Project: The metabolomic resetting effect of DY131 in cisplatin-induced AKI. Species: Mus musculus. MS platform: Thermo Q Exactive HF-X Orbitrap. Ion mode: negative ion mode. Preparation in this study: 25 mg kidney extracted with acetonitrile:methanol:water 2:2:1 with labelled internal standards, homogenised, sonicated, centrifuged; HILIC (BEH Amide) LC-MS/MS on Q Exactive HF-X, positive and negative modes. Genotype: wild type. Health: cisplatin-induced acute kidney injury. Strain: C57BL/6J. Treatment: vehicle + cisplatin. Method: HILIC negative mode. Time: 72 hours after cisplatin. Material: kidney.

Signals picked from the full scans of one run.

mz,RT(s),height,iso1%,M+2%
613.139,463,5.8e4,-,-
256.045,463,5.4e4,-,-
114.018,463,4.2e4,-,-
196.001,463,3.0e4,-,-
642.154,463,2.1e4,-,-
266.087,463,1.7e4,-,-
199.169,463,1.6e4,-,-
361.066,464,2.5e5,11,-
446.071,464,2.2e5,-,-
487.099,464,1.9e5,-,-
547.119,464,1.3e5,-,-
520.118,464,1.1e5,-,-
464.079,464,1.1e5,-,-
484.026,464,1.0e5,-,-
226.995,464,5.3e4,-,-
367.027,464,4.7e4,-,-
210.028,464,4.4e4,-,-
243.038,464,4.2e4,-,-
383.119,464,2.9e4,-,-
298.070,465,1.9e5,-,-
325.034,465,9.6e4,-,-
621.083,465,9.1e4,-,-
603.074,465,4.6e4,-,-
396.054,465,3.3e4,-,-
509.101,465,2.7e4,-,-
309.856,466,3.1e4,-,-
92.024,466,2.4e4,-,-
308.855,466,2.1e4,-,-
311.856,466,1.9e4,-,-
93.033,466,1.7e4,-,-
303.083,467,9.8e4,-,-
114.055,467,4.7e4,-,-
314.857,467,2.6e4,-,-
209.012,468,1.1e5,-,-
244.022,468,6.9e4,-,-
386.013,468,5.3e4,-,-
356.098,468,4.9e4,-,-
312.855,468,4.5e4,-,-
270.002,468,4.0e4,-,-
145.049,468,3.9e4,-,-
455.047,468,3.9e4,-,-
415.989,468,3.6e4,-,-
306.856,468,3.5e4,-,-
369.021,468,3.1e4,-,-
310.854,468,2.7e4,-,-
162.892,468,1.2e4,-,-
243.027,469,7.6e4,-,-
359.109,469,5.0e4,-,-
241.023,469,2.7e4,-,-
203.022,469,2.4e4,-,-
257.006,469,2.3e4,-,-
181.985,469,2.0e4,-,-
268.013,470,2.4e5,-,-
210.991,470,1.9e5,-,-
288.949,470,7.7e4,-,-
332.110,470,6.0e4,-,-
587.029,470,2.6e4,-,-
240.870,470,1.7e4,-,-
271.057,471,1.4e5,-,-
337.081,471,7.3e4,-,-
338.039,471,6.4e4,-,-
330.996,471,3.3e4,-,-
497.023,471,3.3e4,-,-
125.023,471,2.1e4,-,-
491.090,471,1.8e4,-,-
228.051,472,2.8e5,-,-
311.001,472,1.1e5,-,-
199.001,472,9.2e4,-,-
344.028,472,6.9e4,-,-
257.114,472,5.4e4,-,-
384.033,473,9.8e4,-,-
339.032,473,3.4e4,-,-
168.990,474,1.1e5,-,-
308.978,474,1.6e4,-,-
266.958,475,9.0e4,-,-
241.002,475,7.2e4,-,-
236.947,475,7.1e4,-,-
271.999,475,5.5e4,-,-
118.040,475,2.9e4,-,-
164.034,475,2.3e4,-,-
195.991,476,2.6e5,-,-
661.074,476,9.8e4,26,-
446.070,476,6.9e4,-,-
231.027,476,4.6e4,-,-
368.002,476,4.3e4,-,-
297.152,476,2.7e4,-,-
238.905,476,1.6e4,-,-
98.955,477,1.9e5,-,-
196.894,477,1.6e5,-,-
354.060,477,8.9e4,-,-
396.053,477,7.3e4,-,-
314.905,477,5.1e4,-,-
476.080,477,3.6e4,-,-
158.924,477,3.1e4,-,-
280.236,477,2.1e4,-,-
108.044,477,1.4e4,-,-
104.034,477,1.4e4,-,-
146.045,478,2.6e5,-,-
145.013,478,2.4e5,-,-
174.946,478,1.7e5,-,-
259.022,478,1.1e5,-,-
254.913,478,9.8e4,-,-
190.035,478,8.8e4,-,-
414.845,478,8.7e4,-,-
292.923,478,7.9e4,-,-
189.003,478,6.2e4,-,-
310.948,478,3.3e4,-,-
436.827,478,2.4e4,-,-
322.044,479,2.0e5,-,-
294.962,479,1.0e5,-,-
234.941,479,7.7e4,-,-
350.999,479,4.7e4,-,-
412.882,479,2.9e4,-,-
460.064,479,2.5e4,-,-
186.113,479,1.7e4,-,-
334.880,480,6.2e4,-,-
223.986,480,9.9e4,-,-
320.989,480,4.7e4,-,-
580.057,480,3.9e4,-,-
340.958,480,3.5e4,-,-
132.029,481,2.1e5,-,-
204.014,481,1.7e5,-,-
160.024,481,2.9e4,-,-
168.102,481,1.7e4,-,-
264.942,482,2.4e5,-,-
438.019,482,2.1e5,-,-
242.990,482,1.8e5,-,-
384.034,482,1.0e5,-,-
360.035,482,8.9e4,-,-
282.952,482,6.5e4,-,-
95.951,482,5.6e4,-,-
205.034,482,2.9e4,-,-
322.957,483,2.4e5,-,-
362.051,483,2.0e5,-,-
261.073,483,7.0e4,-,-
209.030,483,3.9e4,-,-
159.065,483,2.7e4,-,-
96.706,483,1.7e4,-,-
111.019,484,2.0e5,-,-
281.031,484,7.9e4,-,-
340.968,484,6.7e4,-,-
259.970,484,6.2e4,-,-
244.970,484,6.0e4,-,-
102.055,484,4.2e4,-,-
233.154,484,2.5e4,-,-
282.252,484,2.5e4,-,-
254.900,485,2.0e5,-,-
232.952,485,1.6e5,-,-
224.980,485,8.3e4,-,-
247.057,485,6.4e4,-,-
268.970,485,5.7e4,-,-
217.988,485,4.5e4,-,-
222.014,485,3.7e4,-,-
219.977,485,3.0e4,-,-
326.988,485,2.2e4,-,-
312.919,486,5.4e4,-,-
214.941,486,5.0e4,-,-
324.973,486,2.0e4,-,-
293.176,486,2.0e4,-,-
233.957,487,1.4e5,-,-
337.055,487,3.8e4,-,-
118.040,487,2.7e4,-,-
150.055,487,2.4e4,-,-
211.001,488,4.0e4,-,-
303.130,488,3.4e4,-,-
626.135,488,3.2e4,-,-
318.094,488,3.0e4,-,-
442.017,488,2.4e4,-,-
644.145,489,5.4e4,-,-
266.052,489,4.7e4,-,-
290.099,490,9.6e4,-,-
392.962,490,3.6e4,-,-
334.880,490,2.9e4,-,-
253.217,490,2.3e4,-,-
104.042,490,1.8e4,-,-
462.065,491,2.7e5,-,-
158.992,491,1.6e5,-,-
577.009,491,8.2e4,-,-
306.962,492,6.1e4,-,-
439.017,492,2.9e4,-,-
350.951,493,1.4e5,-,-
441.032,493,9.0e4,-,-
196.894,493,8.4e4,-,-
403.147,493,7.2e4,-,-
292.994,493,6.1e4,-,-
423.022,493,4.4e4,-,-
402.995,493,4.1e4,-,-
336.887,493,1.9e4,-,-
218.946,494,9.3e4,-,-
236.956,494,4.0e4,-,-
284.267,494,1.8e4,-,-
368.059,495,1.4e5,16,-
380.015,495,4.9e4,-,-
398.053,495,5.8e4,-,-
427.538,495,3.0e4,-,-
93.033,495,1.6e4,-,-
400.028,496,1.5e5,-,-
475.060,496,5.5e4,-,-
274.140,496,3.3e4,-,-
378.012,496,2.7e4,-,-
425.080,497,1.5e5,-,-
122.984,497,1.1e5,-,-
86.023,497,1.6e4,-,-
102.018,498,3.2e4,-,-
361.019,498,2.2e4,-,-
415.989,498,2.0e4,-,-
280.035,499,1.6e5,-,-
240.975,499,2.5e4,-,-
189.003,500,2.6e5,-,-
336.061,500,3.7e4,-,-
125.034,500,3.2e4,-,-
282.251,500,2.8e4,-,-
195.050,500,2.4e4,-,-
312.855,500,1.9e4,-,-
394.977,501,8.6e4,-,-
402.995,501,3.8e4,-,-
289.949,501,1.6e4,-,-
217.943,502,8.7e4,-,-
460.049,502,7.8e4,-,-
322.045,502,1.7e4,-,-
376.030,503,1.7e5,-,-
406.542,503,7.2e4,-,-
320.062,504,4.6e4,-,-
91.029,504,2.5e4,-,-
295.227,504,1.5e4,-,-
273.001,505,2.5e5,-,-
158.909,505,2.7e4,-,-
398.013,507,6.4e4,-,-
259.022,508,2.2e5,-,-
252.942,508,7.3e4,-,-
547.999,508,6.9e4,-,-
273.496,508,5.3e4,-,-
594.038,508,4.0e4,-,-
451.999,508,3.5e4,-,-
576.027,508,3.4e4,-,-
226.995,508,2.4e4,-,-
525.096,508,2.1e4,-,-
202.025,508,1.5e4,-,-
408.957,508,4.9e4,-,-
312.918,509,4.6e4,-,-
248.972,509,1.5e4,-,-
85.028,510,5.2e4,-,-
268.970,510,3.1e4,-,-
274.140,510,2.8e4,-,-
212.980,510,2.5e4,-,-
258.985,511,1.1e5,-,-
353.002,511,9.0e4,-,-
377.014,512,4.8e4,-,-
514.001,512,3.5e4,-,-
164.034,512,1.7e4,-,-
303.233,512,1.6e4,-,-
554.123,513,2.3e4,-,-
245.086,513,1.5e4,-,-
203.022,513,1.4e4,-,-
476.044,514,1.9e5,-,-
462.065,514,8.4e4,-,-
230.529,514,8.3e4,-,-
85.003,514,4.8e4,-,-
241.059,514,3.4e4,-,-
177.039,514,1.7e4,-,-
455.995,515,3.1e4,-,-
400.028,516,6.3e4,-,-
563.992,516,3.7e4,-,-
207.050,516,1.1e4,-,-
414.007,517,1.4e5,-,-
392.071,517,7.3e4,-,-
432.017,517,6.6e4,-,-
325.991,517,6.2e4,-,-
104.042,517,2.2e4,-,-
186.113,517,1.6e4,-,-
210.972,518,4.4e4,-,-
172.097,518,1.9e4,-,-
145.049,519,3.6e4,-,-
86.023,519,2.0e4,-,-
209.975,519,1.5e4,-,-
416.023,520,5.4e4,-,-
163.024,521,1.4e4,-,-
308.855,521,1.1e4,-,-
108.044,522,9.6e3,-,-
254.913,523,1.3e5,-,-
270.939,523,4.9e4,-,-
278.949,523,1.4e4,-,-
196.894,524,1.4e5,-,-
90.026,524,8.1e4,-,-
186.964,524,8.0e4,-,-
429.018,524,7.0e4,-,-
274.872,524,3.9e4,-,-
334.880,524,3.1e4,-,-
197.894,524,2.1e4,-,-
203.022,524,1.4e4,-,-
236.902,525,5.6e4,-,-
314.880,525,4.4e4,-,-
146.023,525,3.2e4,-,-
239.077,525,2.5e4,-,-
199.133,525,1.6e4,-,-
253.217,525,1.3e4,-,-
330.996,527,5.4e4,-,-
269.942,527,1.9e4,-,-
365.931,527,1.2e4,-,-
368.059,527,1.1e4,-,-
228.920,528,1.1e5,-,-
312.855,528,3.2e4,-,-
430.002,529,1.3e5,-,-
131.081,529,1.1e5,-,-
330.000,529,1.8e4,-,-
296.869,529,1.4e4,-,-
159.964,530,1.5e4,-,-
171.909,530,1.2e4,-,-
288.949,531,2.4e5,-,-
118.040,531,2.9e4,-,-
85.003,532,4.6e4,-,-
425.080,532,8.6e3,-,-
289.949,533,3.0e4,-,-
311.856,534,1.6e4,-,-
396.854,534,1.5e4,-,-
186.112,534,1.3e4,-,-
366.926,535,4.3e4,-,-
102.018,536,3.8e4,-,-
75.007,537,1.1e5,-,-
158.910,537,2.1e4,-,-
169.086,537,1.9e4,-,-
86.024,537,1.7e4,-,-
305.000,537,1.7e4,-,-
195.050,538,2.7e4,-,-
282.975,538,1.8e4,-,-
207.050,538,1.5e4,-,-
336.887,540,2.5e4,-,-
356.861,540,1.6e4,-,-
199.133,540,1.5e4,-,-
90.991,541,2.0e4,-,-
159.065,542,2.9e4,-,-
290.946,542,2.2e4,-,-
239.016,543,2.7e4,-,-
193.023,543,2.1e4,-,-
269.212,543,2.0e4,-,-
240.870,543,1.4e4,-,-
348.913,543,1.3e4,-,-
184.984,544,2.8e4,-,-
273.883,544,1.6e4,-,-
287.953,545,6.4e4,-,-
311.855,545,1.5e4,-,-
232.952,546,2.8e4,-,-
163.024,546,2.2e4,-,-
356.861,546,1.4e4,-,-
230.150,548,4.3e4,-,-
240.870,549,1.5e4,-,-
346.056,551,1.2e4,-,-
236.105,551,1.1e4,-,-
95.951,552,5.9e4,-,-
173.081,552,3.0e4,-,-
146.023,552,2.7e4,-,-
306.857,552,2.5e4,-,-
390.833,552,9.7e3,-,-
276.895,553,2.1e4,-,-
170.081,553,1.3e4,-,-
365.930,553,1.2e4,-,-
134.893,554,3.1e4,-,-
138.969,554,2.4e4,-,-
311.856,555,2.0e4,-,-
239.077,555,1.9e4,-,-
372.970,556,4.1e4,-,-
258.950,556,2.3e4,-,-
234.913,557,1.4e5,-,-
330.901,557,4.8e4,-,-
98.955,557,4.6e4,-,-
270.925,557,2.6e4,-,-
330.000,557,1.2e4,-,-
309.856,558,2.7e4,-,-
238.869,558,1.2e4,-,-
396.853,558,1.1e4,-,-
237.870,559,1.4e4,-,-
225.168,559,1.4e4,-,-
310.855,560,3.0e4,-,-
253.923,560,2.6e4,-,-
308.855,560,2.0e4,-,-
112.998,561,7.8e4,-,-
146.045,561,3.4e4,-,-
104.042,561,1.9e4,-,-
207.050,561,1.4e4,-,-
108.044,562,1.3e4,-,-
252.924,562,2.0e5,-,-
159.065,562,3.0e4,-,-
138.979,562,2.1e4,-,-
115.039,563,1.3e5,-,-
100.003,564,3.7e4,-,-
249.153,564,1.6e4,-,-
186.113,564,1.5e4,-,-
76.969,564,1.4e4,-,-
346.056,564,1.2e4,-,-
183.102,564,1.2e4,-,-
246.950,565,4.0e4,-,-
172.097,565,2.2e4,-,-
170.081,566,1.3e4,-,-
232.979,567,3.1e4,-,-
199.133,567,1.5e4,-,-
312.890,568,5.5e4,-,-
193.023,568,3.1e4,-,-
190.017,568,3.0e4,-,-
160.060,568,1.6e4,-,-
205.035,569,2.2e4,-,-
